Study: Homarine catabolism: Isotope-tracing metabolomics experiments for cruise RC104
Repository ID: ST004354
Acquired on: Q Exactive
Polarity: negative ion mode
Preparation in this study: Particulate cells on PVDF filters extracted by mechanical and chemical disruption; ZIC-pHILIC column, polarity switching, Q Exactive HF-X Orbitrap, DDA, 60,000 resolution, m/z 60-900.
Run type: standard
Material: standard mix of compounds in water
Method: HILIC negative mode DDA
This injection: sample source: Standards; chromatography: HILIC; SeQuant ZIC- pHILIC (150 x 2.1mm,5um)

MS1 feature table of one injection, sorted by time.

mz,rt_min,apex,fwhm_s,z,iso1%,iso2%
193.9635,19.53,1.6e4,25,-,-,-
112.0504,19.53,1.5e4,24,-,-,-
123.0381,19.53,1.2e4,15,-,-,-
84.0442,19.53,1.2e4,19,-,-,-
244.9030,19.53,1.1e4,7,-,-,-
156.0405,19.53,1.1e4,13,-,-,-
208.9406,19.56,4.7e4,248,-,-,-
98.9477,19.56,1.8e4,131,-,-,-
258.9477,19.56,1.4e4,16,-,-,-
61.0265,19.56,1.3e4,14,-,-,-
61.0020,19.58,2.4e4,53,-,-,-
211.9118,19.58,2.0e4,8,-,-,-
266.9441,19.58,1.4e4,80,-,-,-
270.9406,19.58,1.2e4,16,-,-,-
212.0162,19.60,3.3e4,30,-,-,-
157.0099,19.63,1.0e4,18,-,-,-
158.0350,19.65,1.9e4,41,-,-,-
96.0190,19.65,1.2e4,6,-,-,-
241.9070,19.65,1.1e4,10,-,-,-
332.9035,19.65,1.0e4,35,-,-,-
211.2801,19.67,3.8e4,21,-,-,-
131.0814,19.67,3.6e4,22,-,-,-
122.0235,19.67,1.2e4,6,-,-,-
211.0619,19.67,1.1e4,14,-,-,-
284.9420,19.69,2.4e4,17,-,-,-
164.0649,19.69,1.6e4,27,-,-,-
226.9511,19.69,1.5e4,17,-,-,-
135.0382,19.69,1.3e4,6,-,-,-
246.9295,19.69,1.3e4,8,-,-,-
85.0030,19.69,1.2e4,17,-,-,-
167.0565,19.71,1.7e4,13,-,-,-
272.9484,19.71,1.1e4,17,-,-,-
146.0965,19.73,1.9e4,80,-,-,-
121.0588,19.73,1.4e4,16,-,-,-
212.1229,19.75,1.5e4,74,-,-,-
107.9329,19.75,1.4e4,18,-,-,-
76.9811,19.75,1.2e4,18,-,-,-
298.9030,19.77,1.5e4,7,-,-,-
72.0078,19.77,1.1e4,20,-,-,-
132.0385,19.80,1.5e4,20,-,-,-
